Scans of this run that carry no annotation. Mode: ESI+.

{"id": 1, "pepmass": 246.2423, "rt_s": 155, "mz": [128.9860, 149.0128, 153.0496, 163.0041, 183.0209, 201.0096, 203.0531, 211.1335, 212.1454, 218.9348, 220.0304, 228.2270, 229.1391, 246.2405], "ab": [6, 6, 7, 5, 8, 6, 5, 5, 8, 6, 6, 4, 6, 100]}

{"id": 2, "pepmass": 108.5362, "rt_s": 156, "mz": [81.0727, 86.0053, 87.0045, 96.0078], "ab": [32, 27, 100, 81]}

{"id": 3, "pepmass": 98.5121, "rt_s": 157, "mz": [79.0179, 86.5075, 87.0027, 88.0220, 89.5064, 96.5137, 98.5105], "ab": [8, 11, 35, 10, 28, 11, 100]}

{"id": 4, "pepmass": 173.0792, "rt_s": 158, "mz": [82.0261, 96.9830, 109.9679, 119.0830, 122.0142, 125.9928, 131.9283, 131.9895, 137.9650, 138.9219, 148.0452, 150.0139, 153.0414, 167.9538, 173.0785], "ab": [6, 4, 6, 5, 8, 3, 5, 6, 5, 7, 7, 43, 7, 5, 100]}

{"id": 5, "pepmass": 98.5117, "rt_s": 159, "mz": [86.0071, 87.0025, 87.8794, 88.0168, 96.0070], "ab": [13, 100, 20, 33, 33]}

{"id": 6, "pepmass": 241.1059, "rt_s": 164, "mz": [83.0837, 135.0781, 164.0829, 207.0501, 209.0972, 214.8694, 216.9911, 241.1045], "ab": [5, 3, 6, 6, 6, 6, 5, 100]}

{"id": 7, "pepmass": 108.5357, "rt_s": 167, "mz": [81.0020, 87.0044, 91.0351], "ab": [57, 100, 43]}

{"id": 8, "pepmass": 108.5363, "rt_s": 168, "mz": [87.0040, 96.0102, 97.5138, 98.5117, 105.5356], "ab": [31, 34, 10, 100, 10]}

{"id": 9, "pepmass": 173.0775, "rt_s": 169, "mz": [99.0785, 122.0164, 132.0074, 133.9190, 146.0644, 149.9417, 150.0139, 151.9368, 153.0296, 155.9734, 161.0644, 173.0790], "ab": [7, 15, 7, 6, 6, 27, 25, 8, 7, 5, 3, 100]}

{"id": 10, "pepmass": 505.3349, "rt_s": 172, "mz": [127.9975, 130.9997, 210.8962, 222.9279, 236.9469, 254.9955, 262.0281, 283.1980, 305.0099, 310.1580, 312.9027, 323.3019, 337.1124, 346.9753, 388.9661, 418.7611, 453.2186, 488.2860, 488.4008, 500.9336, 503.3335, 505.3329], "ab": [6, 10, 8, 8, 7, 7, 6, 6, 8, 8, 9, 6, 14, 6, 8, 7, 8, 7, 8, 7, 10, 100]}

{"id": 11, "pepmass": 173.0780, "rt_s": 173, "mz": [81.0565, 84.9604, 98.9746, 119.0811, 122.0174, 123.0217, 131.9327, 148.0173, 149.0005, 149.9379, 150.0124, 150.8797, 151.9391, 155.0848, 161.0141, 161.9267, 167.9909, 169.0625, 169.9479, 170.9595, 173.0798], "ab": [7, 6, 6, 4, 5, 6, 11, 5, 3, 3, 24, 3, 6, 8, 5, 5, 6, 3, 6, 6, 100]}

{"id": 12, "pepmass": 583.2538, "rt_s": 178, "mz": [136.9179, 173.0116, 197.7793, 203.1077, 225.0991, 237.0285, 238.1152, 254.0999, 269.1246, 271.1185, 289.0200, 297.1244, 299.1399, 325.1109, 366.9586, 388.1669, 450.2033, 534.9941, 557.0635, 562.5722, 565.2375, 583.2561], "ab": [4, 5, 4, 7, 7, 4, 9, 5, 8, 6, 4, 51, 9, 4, 4, 6, 4, 4, 5, 4, 4, 100]}

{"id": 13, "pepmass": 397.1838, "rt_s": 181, "mz": [84.9609, 113.1318, 176.9965, 213.2363, 233.9162, 236.9635, 237.1021, 246.9221, 251.9103, 252.2015, 276.8856, 307.9322, 325.0017, 328.9408, 333.0366, 343.1562, 354.2284, 368.0050, 372.2540, 376.0152, 382.4562, 397.1837], "ab": [7, 7, 7, 6, 6, 6, 6, 6, 5, 5, 7, 6, 5, 5, 7, 5, 8, 6, 7, 5, 8, 100]}

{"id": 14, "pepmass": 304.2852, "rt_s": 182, "mz": [80.9459, 113.0563, 119.0908, 122.0677, 177.0435, 179.0258, 209.0338, 216.0987, 223.9546, 225.1759, 236.9495, 237.9730, 238.2400, 250.9829, 256.2010, 261.0030, 269.1756, 292.8658, 300.0202, 300.8223, 302.2654, 304.2812], "ab": [3, 5, 4, 4, 4, 5, 5, 4, 5, 4, 5, 3, 6, 3, 6, 5, 8, 4, 6, 3, 19, 100]}

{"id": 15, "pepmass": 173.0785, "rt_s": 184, "mz": [98.9846, 106.0281, 122.0179, 125.1326, 131.9267, 132.0044, 145.9759, 149.0227, 149.9413, 150.0148, 156.1023, 157.0627, 162.0706, 165.0074, 167.0030, 173.0805], "ab": [9, 10, 12, 10, 9, 6, 8, 11, 36, 40, 12, 9, 10, 6, 13, 100]}

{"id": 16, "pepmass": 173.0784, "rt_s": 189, "mz": [122.0206, 131.9309, 149.0223, 149.9394, 150.0140, 166.0780, 167.9519, 168.9583, 170.0486, 173.0775], "ab": [5, 4, 5, 20, 49, 8, 16, 9, 5, 100]}

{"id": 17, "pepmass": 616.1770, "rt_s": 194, "mz": [483.1238, 497.1448, 498.1507, 499.1564, 555.1678, 557.1621, 558.1656, 559.1671, 614.1805, 616.1771], "ab": [2, 3, 14, 5, 2, 28, 10, 1, 6, 100]}

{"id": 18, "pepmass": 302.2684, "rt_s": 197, "mz": [139.0486, 149.0085, 180.9932, 182.9712, 198.2227, 203.0603, 206.9956, 214.9751, 215.9850, 224.2403, 228.9207, 229.0390, 241.2132, 242.2130, 247.2060, 256.2694, 257.2761, 268.2681, 283.1087, 284.2534, 286.7582], "ab": [59, 59, 45, 41, 41, 59, 73, 50, 55, 100, 41, 36, 86, 41, 52, 52, 55, 48, 57, 41, 36]}

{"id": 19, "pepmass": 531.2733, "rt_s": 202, "mz": [81.0368, 118.0869, 119.0846, 120.0887, 133.0657, 135.0808, 263.1323, 437.1725, 438.2063, 531.2751], "ab": [5, 23, 100, 4, 11, 9, 8, 8, 5, 19]}

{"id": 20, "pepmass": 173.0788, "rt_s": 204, "mz": [116.0002, 118.0554, 131.9277, 132.0051, 133.0066, 138.9691, 149.9404, 150.0140, 150.1208, 151.0089, 151.9153, 156.9718, 173.0776], "ab": [9, 9, 17, 20, 9, 8, 71, 64, 7, 8, 5, 7, 100]}

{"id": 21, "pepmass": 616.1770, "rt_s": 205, "mz": [316.9553, 439.2080, 456.1051, 470.1107, 482.1073, 496.1118, 497.1402, 498.1587, 499.1500, 513.1400, 514.1422, 526.1416, 527.1395, 528.1689, 529.1699, 554.1360, 557.1642, 558.1642, 572.1510, 573.1510, 614.1652, 616.1776], "ab": [2, 2, 2, 3, 3, 2, 8, 14, 8, 3, 3, 3, 3, 4, 2, 2, 33, 8, 13, 11, 27, 100]}

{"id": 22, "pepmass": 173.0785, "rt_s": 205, "mz": [131.9311, 132.0037, 150.0170, 167.9456, 168.9829, 169.9488, 169.9891, 173.0773], "ab": [13, 12, 28, 22, 10, 22, 8, 100]}

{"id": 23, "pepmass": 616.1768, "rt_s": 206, "mz": [284.8703, 483.1214, 485.1469, 497.1298, 498.1423, 500.1495, 511.2188, 513.1309, 526.1395, 527.1385, 528.1575, 529.1634, 554.1431, 557.1719, 558.1285, 558.1667, 572.1397, 573.1497, 614.0692, 614.1573, 614.2366, 616.1755], "ab": [5, 8, 6, 5, 15, 4, 4, 6, 7, 4, 8, 6, 6, 46, 6, 18, 21, 4, 4, 54, 5, 100]}

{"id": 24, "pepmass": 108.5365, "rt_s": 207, "mz": [78.0023, 86.0056, 87.0038, 88.0064, 104.1014], "ab": [30, 35, 100, 22, 24]}

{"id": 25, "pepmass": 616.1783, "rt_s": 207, "mz": [165.0148, 305.9589, 437.1818, 455.1053, 485.1440, 487.1420, 497.1425, 498.1487, 499.1566, 513.1343, 526.1425, 527.1522, 557.1583, 558.1656, 559.1714, 567.2081, 572.1515, 573.1521, 586.1555, 614.0936, 614.1657, 616.1802], "ab": [5, 7, 5, 6, 13, 6, 6, 20, 11, 6, 14, 6, 31, 12, 5, 7, 39, 8, 5, 5, 63, 100]}

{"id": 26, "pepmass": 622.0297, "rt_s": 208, "mz": [118.9889, 159.0400, 213.1593, 216.1744, 227.9274, 246.9909, 256.9376, 271.9360, 289.9453, 320.9946, 333.9412, 345.1872, 347.9738, 349.9648, 351.9535, 438.1848, 476.1630, 540.0106, 559.1729, 601.4702, 620.4096, 622.0274], "ab": [5, 5, 5, 5, 5, 5, 6, 5, 7, 5, 5, 6, 5, 5, 5, 5, 7, 18, 10, 6, 5, 100]}

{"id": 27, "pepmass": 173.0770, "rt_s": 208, "mz": [74.9308, 90.9013, 131.8737, 131.9315, 135.1014, 143.9972, 149.9393, 150.0141, 173.0771], "ab": [6, 7, 17, 9, 7, 5, 16, 49, 100]}

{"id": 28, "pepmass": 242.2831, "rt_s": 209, "mz": [132.9908, 191.0615, 201.1011, 202.9517, 211.9558, 222.9760, 236.8217, 238.9648, 242.2813], "ab": [12, 7, 7, 10, 10, 13, 7, 6, 100]}

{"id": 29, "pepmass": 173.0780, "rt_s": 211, "mz": [127.0319, 131.9335, 132.0025, 143.9949, 147.9925, 148.0389, 149.9412, 150.0140, 151.9860, 152.1781, 162.0020, 167.9505, 173.0786], "ab": [13, 7, 6, 9, 6, 8, 19, 50, 10, 6, 4, 18, 100]}

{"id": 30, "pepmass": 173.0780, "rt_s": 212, "mz": [122.0158, 126.9590, 132.0032, 132.8911, 133.9051, 143.9964, 149.9404, 150.0094, 151.9205, 167.8954, 170.9756, 173.0790], "ab": [7, 12, 16, 7, 8, 6, 33, 27, 7, 7, 11, 100]}

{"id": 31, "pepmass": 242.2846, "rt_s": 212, "mz": [95.0868, 135.0285, 147.0852, 157.0135, 181.1364, 184.0746, 188.9907, 200.0050, 202.9727, 204.9961, 211.9796, 225.1556, 242.2818], "ab": [10, 8, 6, 5, 7, 6, 8, 9, 9, 7, 17, 5, 100]}

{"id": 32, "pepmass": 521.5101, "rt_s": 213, "mz": [104.1069, 159.1197, 184.0731, 185.0719, 303.8990, 304.9898, 317.0256, 342.9901, 343.1387, 360.9194, 382.1460, 442.5054, 447.3811, 451.3018, 495.1095, 501.1560, 507.5115, 509.9947, 518.3268, 519.2818, 519.3270, 519.7363], "ab": [41, 11, 93, 15, 16, 9, 11, 9, 9, 11, 10, 9, 9, 9, 12, 9, 45, 15, 100, 9, 54, 9]}

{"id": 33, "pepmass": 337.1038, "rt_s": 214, "mz": [131.0037, 137.0956, 166.0883, 167.0243, 195.0595, 200.9657, 212.0070, 221.9833, 235.0895, 237.0798, 243.0867, 265.1317, 266.9555, 280.9357, 280.9728, 290.9635, 293.0236, 313.2089, 316.1330, 331.2178, 335.2331, 337.1051], "ab": [12, 10, 11, 10, 8, 9, 16, 15, 11, 10, 11, 11, 9, 10, 10, 11, 8, 20, 10, 8, 14, 100]}

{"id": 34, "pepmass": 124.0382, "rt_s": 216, "mz": [78.0358, 84.9582, 121.0165, 122.0210, 124.0401], "ab": [6, 4, 3, 4, 100]}

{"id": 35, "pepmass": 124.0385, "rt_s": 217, "mz": [80.0518, 124.0391], "ab": [4, 100]}

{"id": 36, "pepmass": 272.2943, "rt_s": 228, "mz": [100.9921, 136.9348, 138.9720, 145.0238, 163.0039, 163.0272, 163.8494, 186.0734, 193.9702, 207.0184, 207.9035, 213.1712, 215.0349, 228.9803, 230.9810, 233.9125, 242.9224, 250.9492, 254.2536, 255.2585], "ab": [49, 59, 68, 41, 46, 34, 44, 59, 85, 66, 34, 85, 39, 63, 76, 34, 32, 100, 49, 41]}

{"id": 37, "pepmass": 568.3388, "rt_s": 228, "mz": [121.1004, 143.9740, 184.0719, 185.0790, 212.9440, 254.0414, 270.9376, 317.1676, 385.2646, 396.8029, 407.9351, 409.2369, 459.3943, 466.0366, 471.0012, 503.1280, 538.1580, 538.4587, 539.5143, 548.9846, 566.2313, 568.3340], "ab": [10, 8, 100, 12, 8, 7, 8, 8, 17, 7, 7, 8, 9, 8, 9, 9, 10, 10, 18, 14, 13, 55]}

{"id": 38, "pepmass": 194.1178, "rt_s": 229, "mz": [83.0872, 135.0437, 137.1550, 170.9491, 194.1210], "ab": [10, 51, 9, 12, 100]}

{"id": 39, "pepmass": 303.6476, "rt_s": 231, "mz": [113.0597, 117.0622, 119.0134, 124.9975, 130.9997, 136.9286, 159.1136, 162.9516, 167.9485, 175.0779, 180.9563, 184.0766, 198.9654, 232.7477, 236.9591, 240.0911, 244.9025, 258.0382, 265.1019, 280.1432, 289.1538, 298.9791], "ab": [26, 30, 31, 49, 58, 47, 24, 25, 22, 28, 30, 100, 20, 30, 22, 48, 26, 44, 27, 54, 40, 26]}

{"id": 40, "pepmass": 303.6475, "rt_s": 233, "mz": [81.0668, 104.1077, 124.9951, 131.0007, 165.0024, 180.9422, 197.0500, 210.9597, 216.9744, 225.9672, 228.9795, 233.8895, 240.0992, 244.0740, 244.1027, 257.0388, 263.1823, 266.1024, 280.1430, 282.0032, 293.0544, 295.2748], "ab": [38, 65, 45, 62, 40, 45, 43, 43, 58, 43, 40, 63, 100, 40, 43, 63, 50, 42, 43, 57, 37, 35]}

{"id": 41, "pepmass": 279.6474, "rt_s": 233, "mz": [80.9307, 114.9490, 119.9577, 130.9964, 133.0623, 133.0852, 149.0215, 151.0447, 165.0167, 167.0445, 184.0715, 190.9672, 197.0669, 198.9689, 201.9638, 216.9773, 226.0122, 240.0964, 246.9881, 250.1113, 258.1075], "ab": [24, 18, 24, 19, 19, 30, 31, 17, 19, 26, 100, 17, 24, 30, 29, 23, 16, 20, 33, 26, 28]}

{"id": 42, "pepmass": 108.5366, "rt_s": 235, "mz": [87.0040, 90.9096, 95.9994], "ab": [100, 34, 67]}

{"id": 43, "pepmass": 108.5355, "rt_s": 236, "mz": [86.0032, 87.0027, 93.0186, 96.0081, 105.0142], "ab": [22, 100, 21, 22, 15]}

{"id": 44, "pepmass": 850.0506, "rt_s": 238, "mz": [192.9485, 299.9367, 456.5544, 563.9678, 572.2451, 583.9619, 675.9852, 676.9832, 694.0108, 807.6580, 807.8528, 808.0020, 809.0035, 845.6798, 850.0464], "ab": [5, 4, 4, 6, 5, 5, 19, 6, 5, 5, 4, 100, 21, 4, 49]}

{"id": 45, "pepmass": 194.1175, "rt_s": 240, "mz": [86.9555, 134.0062, 135.0430, 139.0775, 146.9960, 155.0657, 162.9994, 164.9857, 167.0715, 170.9831, 175.0396, 180.0059, 181.0908, 188.9679, 194.1157], "ab": [7, 15, 37, 5, 18, 10, 7, 11, 7, 7, 5, 10, 10, 10, 100]}

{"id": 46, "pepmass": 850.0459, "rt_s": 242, "mz": [86.0964, 317.9456, 454.2978, 523.9532, 543.9627, 675.0064, 675.9846, 769.0300, 807.9993, 809.0031, 810.0013, 850.0498], "ab": [4, 4, 5, 5, 6, 5, 12, 5, 100, 10, 6, 24]}

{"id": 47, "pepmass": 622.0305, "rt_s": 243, "mz": [250.9807, 271.9404, 284.8712, 285.9566, 287.9443, 289.9414, 290.0429, 290.9319, 293.9521, 299.1379, 309.9691, 331.9591, 352.8283, 352.9403, 393.9695, 413.9904, 457.0099, 477.9884, 531.7589, 545.3752, 558.0114, 622.0244], "ab": [6, 6, 4, 6, 4, 4, 4, 5, 5, 4, 4, 7, 5, 5, 7, 6, 5, 9, 5, 6, 4, 100]}

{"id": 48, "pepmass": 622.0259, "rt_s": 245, "mz": [179.0289, 249.8102, 269.9737, 272.9295, 291.9188, 314.1102, 331.9564, 340.9411, 351.9606, 366.8391, 375.8417, 411.9824, 415.9761, 441.3293, 455.9859, 475.9853, 530.3877, 537.0135, 540.0147, 578.1724, 603.5497, 622.0291], "ab": [6, 6, 6, 6, 5, 5, 6, 7, 10, 5, 7, 5, 10, 5, 6, 17, 6, 6, 9, 6, 5, 100]}

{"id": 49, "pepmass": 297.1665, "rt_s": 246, "mz": [85.1037, 95.0860, 96.0907, 131.0009, 135.8480, 151.0489, 184.0698, 194.0339, 203.0574, 216.9762, 227.9908, 239.2371, 250.9574, 256.0039, 272.9428, 276.1385, 277.1578, 284.7319, 284.8182, 285.1381, 288.1445, 293.1475], "ab": [45, 32, 29, 34, 53, 32, 40, 38, 49, 41, 27, 57, 33, 49, 41, 35, 100, 32, 35, 92, 33, 30]}

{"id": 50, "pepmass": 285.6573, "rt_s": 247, "mz": [85.0475, 104.1072, 112.9888, 124.9829, 144.9369, 150.0109, 156.0114, 170.9746, 179.0224, 184.0772, 198.9499, 198.9725, 209.9775, 213.9923, 216.8961, 223.9225, 228.9832, 238.1830, 243.1352, 276.7746, 277.1531, 279.8417], "ab": [45, 27, 57, 29, 27, 34, 30, 38, 38, 100, 44, 58, 38, 47, 27, 39, 49, 47, 55, 34, 36, 34]}

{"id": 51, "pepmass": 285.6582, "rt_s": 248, "mz": [95.0861, 113.0584, 139.0283, 154.9401, 157.0874, 158.0433, 162.9461, 172.9519, 180.0096, 184.0741, 198.9729, 226.9648, 239.2443, 245.1134, 256.1255, 258.0378, 269.2104, 276.7616, 276.8398, 277.1514, 277.2031, 281.7196], "ab": [25, 29, 36, 32, 24, 34, 32, 39, 36, 100, 34, 49, 32, 44, 31, 26, 31, 25, 48, 48, 48, 60]}

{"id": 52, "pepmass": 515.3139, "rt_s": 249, "mz": [86.0945, 104.1058, 146.9825, 183.9566, 195.0121, 228.9818, 241.9186, 250.9967, 253.9755, 313.2748, 332.7494, 334.9626, 369.6752, 440.0997, 453.3211, 459.2503, 460.2214, 460.2403, 475.2047, 478.3303, 490.9700, 515.3140], "ab": [7, 46, 13, 6, 5, 5, 5, 7, 5, 15, 6, 7, 10, 5, 6, 92, 8, 10, 5, 8, 7, 100]}

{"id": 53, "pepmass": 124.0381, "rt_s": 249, "mz": [80.0429, 84.9594, 85.0733, 122.0252, 124.0385], "ab": [4, 4, 5, 6, 100]}

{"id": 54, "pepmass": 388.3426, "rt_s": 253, "mz": [87.0000, 129.0901, 130.0824, 130.0959, 130.9965, 157.1040, 197.0379, 203.9355, 207.9455, 227.0186, 237.9566, 242.9873, 268.2492, 272.1311, 279.2340, 303.0712, 304.0368, 338.9626, 351.9306, 384.9637, 386.3274, 388.3474], "ab": [10, 100, 9, 13, 7, 8, 8, 7, 10, 9, 8, 7, 8, 9, 7, 7, 7, 9, 7, 8, 8, 92]}

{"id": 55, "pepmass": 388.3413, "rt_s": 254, "mz": [129.0913, 131.0938, 171.0174, 184.0833, 187.0470, 202.1466, 230.9992, 260.9267, 268.8938, 275.8790, 317.8393, 330.9565, 341.1971, 373.2537, 381.0038, 388.3438], "ab": [100, 6, 4, 6, 4, 5, 5, 5, 7, 10, 6, 4, 5, 5, 9, 73]}

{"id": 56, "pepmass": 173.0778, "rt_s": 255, "mz": [113.9608, 130.9639, 131.9044, 131.9289, 132.0086, 133.0137, 149.9408, 150.0174, 150.8983, 151.9420, 157.9816, 168.0160, 173.0776], "ab": [10, 4, 5, 8, 11, 10, 16, 10, 7, 9, 9, 8, 100]}

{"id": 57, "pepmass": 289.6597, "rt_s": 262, "mz": [81.0689, 83.0839, 95.0812, 98.9687, 107.0702, 112.9901, 149.0099, 154.9872, 172.9513, 214.9366, 225.1011, 229.0900, 236.9899, 240.0715, 240.0999, 243.9939, 255.9630, 256.0038, 262.1445, 272.2234, 278.1587, 288.1391], "ab": [53, 55, 56, 45, 40, 42, 55, 47, 96, 56, 42, 44, 51, 55, 100, 60, 55, 95, 47, 67, 58, 42]}

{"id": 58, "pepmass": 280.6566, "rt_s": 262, "mz": [95.0867, 104.1012, 112.9931, 121.1034, 136.9290, 153.9343, 163.0167, 167.0223, 172.9496, 184.0712, 193.0334, 205.0878, 216.9716, 217.0303, 220.9203, 224.1068, 228.9763, 240.9066, 242.2833, 261.2090, 268.7665, 271.0343], "ab": [57, 58, 36, 42, 83, 26, 25, 50, 39, 100, 36, 29, 54, 46, 27, 25, 34, 27, 39, 25, 24, 26]}

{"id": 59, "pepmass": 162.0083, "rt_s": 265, "mz": [121.0567, 135.9734, 141.9591, 143.9623, 150.9937, 151.9799, 162.0114], "ab": [39, 67, 45, 82, 49, 24, 100]}

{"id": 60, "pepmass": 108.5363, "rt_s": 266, "mz": [86.0289, 87.0028, 96.0093, 98.0143, 107.0167], "ab": [97, 100, 59, 67, 87]}

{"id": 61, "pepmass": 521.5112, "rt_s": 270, "mz": [104.1083, 128.1665, 135.0046, 150.9589, 184.0714, 216.9545, 243.9485, 253.9135, 300.9716, 326.0322, 363.0792, 370.8590, 459.1452, 461.2549, 474.7385, 483.4673, 486.9544, 492.1180, 498.4993, 499.4964, 507.5049, 517.0073], "ab": [12, 10, 15, 12, 100, 9, 13, 9, 14, 10, 10, 10, 9, 12, 13, 10, 11, 10, 14, 9, 39, 9]}

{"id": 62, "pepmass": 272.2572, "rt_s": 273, "mz": [136.9278, 141.1190, 142.9206, 154.9393, 172.0429, 172.9501, 195.0069, 207.0260, 224.9357, 230.9296, 231.1288, 231.2447, 232.9940, 244.2623, 252.1309, 255.2472, 261.0628, 269.0247], "ab": [63, 63, 63, 51, 30, 95, 42, 51, 63, 65, 63, 53, 58, 100, 53, 30, 72, 56]}

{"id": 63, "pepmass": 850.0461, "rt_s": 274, "mz": [175.9870, 655.9695, 807.9949, 809.0035, 850.0506], "ab": [4, 4, 100, 14, 32]}

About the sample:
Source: Mus musculus
Acquired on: maXis
Preparation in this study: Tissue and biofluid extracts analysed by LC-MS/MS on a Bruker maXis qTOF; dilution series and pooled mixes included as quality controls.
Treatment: saline, no Streptococcus
Material: fluid
Dataset: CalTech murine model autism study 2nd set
